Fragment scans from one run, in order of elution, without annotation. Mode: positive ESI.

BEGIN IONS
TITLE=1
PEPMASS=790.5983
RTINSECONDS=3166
91.0542 2
93.0699 2
95.0856 4
97.1014 2
105.0700 2
107.0855 1
109.1009 3
111.1171 1
117.0700 2
119.0853 2
120.9659 2
121.1012 3
125.0001 1
129.0704 1
131.0854 2
133.1010 2
135.1169 2
143.0857 1
145.1012 2
149.1325 1
164.0080 4
184.0731 100
185.0767 1
201.1629 1
247.2426 1
265.2523 5
339.2889 5
354.2779 2
385.2742 2
605.5496 23
648.5021 3
649.5174 98
746.4822 1
747.4809 2
END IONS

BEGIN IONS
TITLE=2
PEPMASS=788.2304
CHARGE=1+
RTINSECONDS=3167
95.0856 2
104.1068 1
109.1012 2
119.0861 1
120.9662 23
121.1012 1
123.1169 1
124.9999 2
145.9976 3
164.0082 36
184.0732 100
185.0769 8
186.0776 5
203.1795 1
265.2523 2
339.2894 9
355.0699 1
441.2379 2
459.2470 1
463.2215 3
603.5336 9
625.5184 18
646.4847 1
647.5001 74
665.5117 3
745.4774 6
END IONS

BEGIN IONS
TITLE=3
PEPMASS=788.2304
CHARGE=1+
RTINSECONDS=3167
183.9660 16
185.0217 3
185.9489 2
266.9591 1
341.0092 1
355.0405 7
371.0596 7
429.0503 3
445.0889 4
478.4441 1
506.2285 1
603.5592 31
604.5049 1
625.5712 1
646.5431 3
647.5226 100
648.3838 3
665.5488 7
728.4907 5
729.6189 3
744.6776 5
745.4999 98
746.3567 4
769.6125 2
770.5581 5
771.6232 1
END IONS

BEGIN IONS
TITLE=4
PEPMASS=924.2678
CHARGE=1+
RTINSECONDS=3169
248.9579 1
250.9847 3
281.0453 10
282.0970 1
297.2743 1
340.9850 5
355.1725 29
371.1235 10
429.1305 43
445.2191 14
478.4510 2
503.1645 7
504.4738 3
519.2720 3
526.3615 3
552.5023 3
577.2255 5
651.2496 6
741.6725 4
780.4884 3
804.5676 1
822.4845 2
827.6010 1
837.1001 2
843.3596 2
864.6952 5
872.8331 3
887.2899 8
889.2684 100
890.1010 2
905.8063 3
906.9429 3
END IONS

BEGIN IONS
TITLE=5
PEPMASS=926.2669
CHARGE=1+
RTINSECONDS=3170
193.0376 2
223.2019 2
229.2406 3
239.0963 4
267.0109 6
268.1012 3
281.1308 7
299.1587 5
341.0037 2
342.7847 2
355.1576 37
356.1882 7
357.1165 4
371.3367 11
373.1042 2
429.2301 14
430.2654 7
431.0950 33
505.0793 7
519.2057 2
521.0560 3
543.3879 3
577.0844 2
578.0324 7
579.2554 4
583.2223 7
612.6207 2
652.4319 9
743.0791 8
806.6300 2
828.8517 8
849.3740 2
866.8237 3
890.2511 15
891.2422 100
908.7889 11
END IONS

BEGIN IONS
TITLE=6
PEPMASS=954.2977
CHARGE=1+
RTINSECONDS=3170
221.1171 8
224.0341 7
264.2645 13
267.0195 14
281.2436 16
297.0778 6
341.1021 24
342.1244 16
355.0745 56
356.0910 10
357.0818 47
371.1737 31
372.1555 12
373.1467 22
429.1713 100
430.2408 65
431.1790 56
445.1504 28
446.3006 25
447.1931 23
502.0159 7
503.2112 18
504.3579 8
505.1654 7
519.1987 10
520.2042 7
522.4435 6
579.1830 10
630.7592 16
653.2328 8
669.1188 7
792.7770 13
808.7068 7
890.2451 16
891.2883 46
942.8180 12
END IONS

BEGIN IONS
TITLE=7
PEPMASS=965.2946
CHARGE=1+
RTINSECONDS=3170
277.2621 8
334.1187 6
339.0567 8
340.1761 5
341.3780 4
358.2687 3
416.1187 9
561.0779 10
578.5267 6
595.2039 5
630.6910 8
651.7487 6
654.5505 8
665.8761 11
698.7623 5
723.4736 12
743.0339 25
759.6014 6
782.7615 100
795.0500 3
800.1531 5
841.8312 6
855.4957 11
902.1056 6
904.0332 13
904.9375 5
905.6868 18
906.6937 7
920.6752 6
929.7770 10
932.5416 12
935.9797 8
946.7050 15
947.7815 19
949.2825 10
956.3160 21
END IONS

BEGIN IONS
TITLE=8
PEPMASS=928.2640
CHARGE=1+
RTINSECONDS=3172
251.0115 8
283.1692 3
288.0499 5
341.0654 4
353.1671 4
354.0726 4
356.0488 18
357.1335 14
357.9977 13
371.1947 13
373.0399 6
429.2020 8
430.3087 3
431.1529 26
433.1756 9
446.0817 4
447.3008 8
465.2880 6
504.2033 7
523.1488 7
586.6315 3
604.7585 5
609.3424 7
641.5637 8
668.8808 5
685.6295 6
713.5594 5
746.9294 3
782.7209 7
798.6307 10
869.1874 4
889.9117 5
891.6409 5
893.1733 100
910.9001 3
911.7504 5
END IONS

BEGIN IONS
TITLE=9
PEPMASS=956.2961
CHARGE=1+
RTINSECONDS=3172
267.0073 7
268.0548 6
282.1912 8
283.2234 13
284.1480 25
297.2509 9
342.0431 16
343.1179 7
345.2963 10
355.2073 11
356.2094 12
357.1597 39
358.0783 15
359.1507 13
361.0242 6
371.1820 15
373.2345 23
374.1883 6
429.2421 33
430.1988 41
431.1477 74
432.1877 11
433.1147 17
447.1524 17
449.2367 17
475.1844 6
506.3646 7
519.2212 9
532.8718 13
613.7909 15
631.7064 14
640.2393 14
654.1534 20
893.2412 100
898.6008 7
938.5625 11
END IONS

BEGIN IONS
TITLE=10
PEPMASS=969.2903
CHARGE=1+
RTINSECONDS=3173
238.1057 20
311.3569 11
342.2422 15
359.3159 10
370.1291 11
386.9879 23
395.3109 37
402.3560 11
504.0599 11
569.5984 6
585.5543 23
600.3765 23
638.9859 28
644.6134 36
772.6223 52
780.6680 10
786.9673 39
804.3236 44
869.3501 8
909.7546 15
941.7679 27
950.9548 22
951.8429 100
END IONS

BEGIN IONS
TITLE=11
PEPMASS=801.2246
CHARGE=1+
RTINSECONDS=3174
183.9893 100
185.0062 8
416.4202 5
417.2479 6
478.4923 12
498.3850 4
502.4040 8
504.4396 6
518.3593 8
522.3712 8
575.8323 5
579.0652 4
615.6621 4
616.5911 10
617.6713 4
618.4972 7
628.6041 5
629.6273 22
630.6924 8
641.5780 4
642.6888 8
659.6141 73
660.6266 59
677.5531 10
703.6973 5
740.5352 10
741.5724 62
742.5131 61
743.6466 21
757.5771 26
758.6084 12
770.5778 5
771.6030 5
782.5792 76
783.6073 71
784.5322 5
END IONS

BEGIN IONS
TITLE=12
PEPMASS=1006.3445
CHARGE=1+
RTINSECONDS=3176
320.0037 12
379.2600 14
421.0840 19
428.8592 14
585.6341 17
597.8281 13
599.6784 18
603.4865 18
622.6016 11
635.9229 12
652.2693 13
695.5359 12
722.9792 42
742.4191 14
747.0511 15
750.3353 12
760.3280 29
765.5973 12
767.7109 19
780.3240 11
787.7196 18
795.4462 13
798.7068 17
802.4729 12
807.9042 13
808.5354 15
824.7904 18
930.3967 31
941.4362 13
946.5890 38
947.9744 40
961.7812 32
974.1650 44
988.0645 100
988.8285 84
989.5466 11
END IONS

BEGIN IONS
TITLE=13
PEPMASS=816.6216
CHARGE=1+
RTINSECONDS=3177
184.0253 10
629.6423 3
630.6863 3
631.6672 41
675.6007 100
676.5992 3
755.8741 1
756.7039 3
757.6796 5
758.6744 91
759.5785 2
797.9910 1
798.7709 8
799.7875 2
END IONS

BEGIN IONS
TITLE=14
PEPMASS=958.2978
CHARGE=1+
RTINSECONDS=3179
269.0584 19
283.1342 12
343.0879 15
344.1464 16
345.1400 20
355.1643 22
356.1416 55
357.1172 48
358.1445 30
359.1388 43
360.0263 14
371.0946 12
373.2153 19
375.1792 24
430.1696 35
431.0840 41
432.1659 74
433.1609 95
434.2250 35
435.2103 16
448.1740 18
449.1957 24
505.4116 11
583.2397 14
629.4957 12
633.7277 14
655.1813 13
732.9126 12
733.8248 13
754.7949 14
780.7378 16
894.5464 33
895.3763 100
899.9182 15
940.1162 33
940.9089 35
END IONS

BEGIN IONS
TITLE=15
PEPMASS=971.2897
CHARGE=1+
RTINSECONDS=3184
213.0915 16
259.0586 20
297.9461 15
337.2693 18
350.2699 18
357.1074 23
375.2019 12
388.1918 13
508.3903 28
534.6251 13
563.4955 20
579.4806 15
583.2575 19
612.5974 23
621.6298 13
652.8715 31
698.6290 14
702.8658 13
707.8966 14
715.9637 20
756.4211 22
774.7253 30
781.7253 11
786.7662 18
788.4500 20
809.5676 21
814.6512 27
831.7637 18
893.5647 19
899.7225 26
908.8038 25
911.9003 23
928.4844 11
953.8495 100
955.0215 27
956.3282 11
END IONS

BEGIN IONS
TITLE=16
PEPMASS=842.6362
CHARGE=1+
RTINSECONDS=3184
104.1072 4
109.1018 1
124.9997 2
146.9820 2
184.0730 100
185.0773 2
207.0526 14
208.0564 3
305.9803 33
346.7043 1
657.5703 3
659.5078 2
701.5477 1
END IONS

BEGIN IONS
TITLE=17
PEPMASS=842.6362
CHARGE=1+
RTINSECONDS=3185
184.0849 11
207.0468 3
306.0093 14
307.0596 1
464.3781 1
478.4197 2
479.4056 1
526.7000 1
537.6210 1
556.4677 1
562.1982 1
586.4015 3
629.7495 2
636.6520 3
652.6426 1
655.6427 10
656.6603 14
657.7148 100
658.9745 2
659.6635 6
691.5608 1
701.5994 40
702.5513 1
742.5186 1
744.5874 2
781.8800 1
782.6377 7
783.6301 22
784.7684 3
786.6292 1
824.6488 14
825.7089 3
END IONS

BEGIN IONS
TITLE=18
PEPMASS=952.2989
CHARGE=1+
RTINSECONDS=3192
207.1921 2
221.1334 2
264.2561 5
264.9609 2
267.1064 14
281.0881 19
297.0002 2
325.0762 3
341.1002 22
341.9387 8
353.0611 2
355.1060 70
355.8291 4
371.1371 19
389.2536 3
429.0735 100
429.6947 7
445.3304 21
463.2684 2
503.1679 9
519.1846 7
577.2770 5
593.2781 3
651.1362 6
667.1014 6
682.8346 3
697.2139 6
798.1891 6
806.6996 2
873.4846 4
878.3661 2
887.8442 6
889.2251 45
890.9878 4
916.5342 2
933.9354 2
END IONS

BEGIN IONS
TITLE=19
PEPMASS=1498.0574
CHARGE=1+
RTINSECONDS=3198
422.1127 7
462.3062 8
523.8088 10
648.4882 18
669.5903 11
690.8707 33
706.6699 71
707.6342 82
708.6681 40
721.5922 17
722.4812 5
728.7043 30
738.3342 12
740.7593 16
749.6141 8
750.5110 11
754.8705 9
777.5504 4
780.9295 23
782.5361 6
790.8115 30
791.8435 100
792.7006 23
795.1800 5
808.7041 62
822.9186 8
875.6862 9
890.8696 5
891.5739 21
893.5278 7
897.6703 23
991.8251 14
995.6997 6
1227.9664 11
1255.9613 6
1480.0829 11
END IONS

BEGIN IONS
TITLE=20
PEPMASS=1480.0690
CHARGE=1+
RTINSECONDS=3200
496.5615 1
537.5342 1
690.5861 5
720.6110 41
721.6818 73
722.5927 42
732.6620 3
733.6580 7
734.6338 13
735.6553 11
736.7358 13
746.6738 5
747.6676 8
748.7065 4
758.6270 63
759.6370 100
760.6840 62
772.6553 5
773.6658 14
774.7799 7
790.7350 2
806.7595 2
807.6366 1
855.7905 1
903.8698 2
904.7332 2
905.8055 4
916.9454 2
930.5743 2
941.6410 5
942.7509 8
943.6584 4
1172.9065 3
1420.0684 3
1421.1936 9
1462.4435 3
END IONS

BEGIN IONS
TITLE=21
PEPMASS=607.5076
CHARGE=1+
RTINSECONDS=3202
135.1645 2
149.1774 3
163.1573 2
171.1923 2
187.1852 2
197.1266 3
199.1781 2
201.1883 2
209.1344 2
211.1830 2
221.1683 2
225.0677 2
237.1956 2
239.1915 2
261.2886 4
265.2913 3
266.3286 3
267.2773 4
277.2520 6
279.2659 91
279.9716 2
291.2803 3
293.3144 2
309.3135 4
311.2697 2
329.3614 2
379.3611 2
495.3677 10
533.6936 2
548.4442 2
551.3571 100
552.4431 4
571.7131 2
572.5802 2
589.6508 15
590.5770 5
END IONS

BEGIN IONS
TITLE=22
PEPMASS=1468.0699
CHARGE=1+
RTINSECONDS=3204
104.0786 4
124.1404 3
139.8454 4
184.0732 100
185.0773 15
324.8578 4
473.3234 3
507.7223 5
858.6112 4
994.0314 3
1192.9327 4
1252.0494 4
1257.7698 4
1296.9524 22
1345.4142 3
END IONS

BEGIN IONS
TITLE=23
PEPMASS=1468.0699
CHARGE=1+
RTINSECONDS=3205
478.4919 16
708.4709 9
709.4626 8
720.6428 37
721.5591 73
722.7303 16
732.6173 18
733.6174 91
734.6265 66
735.8535 15
736.6982 57
746.4987 53
747.8076 100
748.5691 93
749.5686 23
758.7842 8
760.7109 44
762.6665 22
776.5121 9
792.2026 7
807.7092 14
814.6002 10
832.7888 10
833.8379 9
903.9125 7
904.9193 24
917.8695 11
919.7087 10
931.9299 19
1062.8655 15
1160.8536 14
1211.8429 8
1409.0042 44
1410.5875 7
1430.8248 13
1450.2159 11
END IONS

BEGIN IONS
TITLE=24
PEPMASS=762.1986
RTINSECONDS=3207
124.9997 5
164.0080 1
184.0730 100
185.0767 27
186.0775 20
187.0805 3
223.0630 4
225.0433 2
281.0515 3
282.0502 1
283.0500 1
285.0090 4
286.0110 1
287.0060 2
299.0608 4
300.0596 1
301.0600 1
355.0690 4
356.0704 2
357.0690 4
621.4849 2
END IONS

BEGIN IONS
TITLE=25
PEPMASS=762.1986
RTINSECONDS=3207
184.0117 100
184.9984 32
186.0082 23
187.0356 7
207.1092 3
223.1109 3
266.9290 13
267.9225 6
268.9943 12
281.0704 3
341.0528 4
343.0939 3
355.0766 70
356.0494 37
357.0775 72
371.1011 88
372.0921 53
373.0916 91
373.9113 4
374.9325 4
376.2958 4
390.4167 4
429.1237 11
430.0978 9
431.1817 17
445.1754 8
446.1915 7
447.1078 13
448.0830 3
449.1582 4
577.5585 14
607.7015 4
621.5273 22
702.6737 7
719.4490 17
744.5828 12
END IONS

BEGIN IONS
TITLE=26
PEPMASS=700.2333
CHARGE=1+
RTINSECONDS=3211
184.0621 2
206.9899 6
221.1302 2
223.0185 17
224.9831 1
267.0414 3
281.0012 7
297.1372 5
337.2855 2
341.0256 2
355.0584 39
358.9625 2
364.2551 2
365.3267 2
371.0539 100
371.9409 2
429.0889 21
445.0838 98
446.0963 1
469.5102 1
503.1069 3
519.1379 20
559.6244 11
593.2477 4
623.2626 1
637.5013 2
640.7056 2
641.4677 3
642.6705 2
651.2329 1
655.6414 2
657.5612 1
664.5640 2
681.8373 7
682.5121 9
683.4789 2
END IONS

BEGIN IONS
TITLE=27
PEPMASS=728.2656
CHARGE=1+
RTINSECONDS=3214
184.1024 3
279.2872 2
355.0632 2
371.1976 3
390.3384 2
399.3678 1
417.3641 2
429.1714 1
445.1300 4
487.2457 41
488.2790 15
519.1815 1
523.5856 1
545.5348 14
546.7074 3
547.6547 10
548.6750 3
549.6047 2
565.5739 4
586.5322 1
587.6329 3
601.7461 1
607.5941 9
608.6443 4
629.5471 100
630.5518 69
631.3878 1
647.7242 2
648.5851 1
668.6547 15
669.5150 97
670.5417 3
709.6697 2
710.7047 3
END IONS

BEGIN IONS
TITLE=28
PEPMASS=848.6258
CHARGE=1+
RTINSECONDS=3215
183.9609 28
299.9374 25
476.3934 32
478.3860 31
504.3220 7
532.2512 25
549.5618 8
564.3275 17
566.1549 42
584.1908 7
605.6949 18
609.5594 11
631.4856 8
639.3854 10
651.5544 6
663.5782 38
665.4955 14
676.6915 7
707.6405 24
716.4769 8
724.7698 7
725.5602 17
732.8000 6
747.8770 12
767.7012 12
770.5812 6
772.6775 7
785.6295 24
788.5706 54
789.5654 58
790.5371 31
805.5927 7
814.7737 7
830.6576 100
831.5758 21
839.3605 6
END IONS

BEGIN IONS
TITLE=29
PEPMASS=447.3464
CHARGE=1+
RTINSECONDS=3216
141.0941 65
149.0085 6
289.0842 100
289.7350 4
307.1889 26
431.2244 2
END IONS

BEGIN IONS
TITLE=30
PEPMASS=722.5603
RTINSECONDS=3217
124.9999 2
184.0733 100
185.0770 25
186.0777 11
722.5620 2
END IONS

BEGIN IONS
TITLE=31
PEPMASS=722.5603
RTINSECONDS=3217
184.0071 100
184.9850 30
186.0010 11
359.3521 2
362.2239 4
364.2184 7
598.5092 11
624.5452 2
641.6971 1
659.5658 1
662.3547 1
663.4506 1
677.4901 3
704.5490 4
705.6226 1
END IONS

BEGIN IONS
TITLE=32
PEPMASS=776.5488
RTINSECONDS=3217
91.0544 2
93.0702 3
95.0856 3
104.1071 3
105.0698 2
107.0857 2
119.0853 3
120.0888 1
121.1005 2
124.9995 1
131.0851 2
133.1014 2
135.1169 1
145.1008 2
147.1159 1
159.1167 1
164.0062 1
173.1322 1
184.0731 100
185.0765 7
186.0775 2
292.3005 4
293.3030 5
294.3093 1
311.3144 1
385.2734 22
386.2770 46
387.2802 32
390.2767 6
391.2796 9
392.2827 5
496.3395 4
524.3670 1
605.5486 10
635.4967 3
758.5502 3
END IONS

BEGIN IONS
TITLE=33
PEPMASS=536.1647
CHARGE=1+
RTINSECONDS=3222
147.0657 5
149.0449 57
167.0554 12
221.0843 13
223.0636 12
225.0430 4
239.0948 6
281.0513 81
283.0302 1
297.0825 2
299.0619 100
326.9659 7
341.0181 11
344.9765 24
355.0698 3
359.0287 16
399.0053 1
415.0369 47
503.1072 3
END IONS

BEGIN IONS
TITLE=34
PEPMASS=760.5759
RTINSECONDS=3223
184.0587 100
185.0147 26
186.0341 11
355.0946 4
371.1061 6
376.4279 1
429.1348 1
505.1825 1
END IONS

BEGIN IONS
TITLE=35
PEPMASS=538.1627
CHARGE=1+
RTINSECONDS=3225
147.0657 8
149.0450 91
150.0437 11
151.0416 27
167.0554 20
169.0520 5
221.0844 15
222.0849 4
223.0657 12
224.0629 4
225.0578 7
227.0385 3
239.0951 6
241.0912 4
281.0514 71
282.0517 33
283.0485 76
299.0619 85
300.0624 38
301.0590 100
326.9642 3
328.9634 8
341.0179 5
342.0191 4
343.0162 14
344.9763 14
345.9766 8
346.9745 30
357.0681 3
359.0290 9
360.0290 6
361.0263 20
415.0363 10
416.0370 15
417.0352 83
505.1063 6
END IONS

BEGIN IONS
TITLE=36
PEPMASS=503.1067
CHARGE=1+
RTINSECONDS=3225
124.8769 1
126.0492 1
147.0655 8
149.0447 100
165.0172 1
167.0552 22
221.0839 20
239.0945 10
250.9734 1
264.0681 1
264.2708 2
281.0510 63
283.0385 1
299.0616 76
324.7856 1
324.9855 2
326.9657 13
341.0178 14
344.9759 45
359.0278 20
389.8818 1
391.1992 1
399.0034 2
415.0365 40
END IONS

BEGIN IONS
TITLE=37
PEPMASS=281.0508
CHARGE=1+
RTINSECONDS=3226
73.0459 2
95.0744 2
101.0585 1
109.1266 3
121.0447 4
123.0835 3
126.1129 1
127.1114 2
133.0408 1
142.1200 1
151.1748 2
153.1105 2
155.1904 5
165.1248 7
169.1151 6
177.1341 4
179.1825 2
183.2178 2
191.2218 1
196.1927 2
200.9512 2
203.1670 4
205.1519 4
215.2455 1
217.0724 1
221.1126 100
223.1951 6
224.1815 7
225.1675 3
239.1924 2
245.2365 11
249.2428 2
262.1604 2
263.1658 78
264.7396 5
266.1508 3
END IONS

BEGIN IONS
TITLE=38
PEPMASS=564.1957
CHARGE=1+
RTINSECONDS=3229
193.0840 19
195.0647 9
220.9882 6
231.2242 7
233.2263 10
235.0044 10
238.2613 16
239.2273 11
251.8201 18
262.1163 9
283.3304 11
295.2768 9
324.2772 7
341.0475 13
342.0939 9
358.4132 12
394.3417 6
407.4176 8
445.0757 70
464.7009 17
468.4263 5
475.1737 8
476.2159 15
477.3880 6
480.5828 6
490.4534 14
491.4096 6
504.6745 6
506.7926 12
518.9354 100
519.6616 12
521.5995 11
534.4308 13
545.5483 89
546.4619 51
547.3446 31
END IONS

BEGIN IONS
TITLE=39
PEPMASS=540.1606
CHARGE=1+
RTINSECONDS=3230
147.0656 5
149.0448 70
150.0436 16
151.0415 53
167.0553 16
168.0547 5
169.0518 10
221.0836 6
222.0829 5
223.0785 10
225.0601 11
227.0408 5
281.0512 23
282.0511 24
283.0481 77
284.0483 27
285.0455 33
299.0616 27
300.0615 28
301.0588 100
302.0591 32
303.0561 43
328.9624 6
343.0154 9
344.0160 5
345.0129 8
345.9749 6
346.9738 23
347.9742 13
348.9712 21
361.0260 12
362.0262 7
363.0238 13
417.0350 19
418.0345 17
419.0321 55
END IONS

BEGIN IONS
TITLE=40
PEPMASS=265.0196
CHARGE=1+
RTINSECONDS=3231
81.1169 4
98.1241 1
109.0797 8
113.0586 6
124.8614 6
126.8391 8
133.0980 5
137.0545 3
139.0772 4
149.0599 3
150.1433 5
155.0987 10
171.1101 6
175.0685 2
181.1145 7
189.1728 8
190.1818 5
193.1213 8
205.1447 13
207.1233 27
209.2488 6
219.2137 6
223.2133 2
229.2334 9
230.1256 3
233.0428 2
246.2273 16
247.1549 100
247.9983 9
254.8957 5
END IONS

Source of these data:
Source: Mus musculus
Acquired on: LTQ Orbitrap Velos Pro
Preparation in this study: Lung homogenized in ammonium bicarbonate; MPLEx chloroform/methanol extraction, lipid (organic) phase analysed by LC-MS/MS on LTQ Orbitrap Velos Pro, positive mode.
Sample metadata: time: 4 days; method: lipidomics LC-MS/MS positive mode, LTQ Orbitrap Velos Pro; material: lung
Dataset: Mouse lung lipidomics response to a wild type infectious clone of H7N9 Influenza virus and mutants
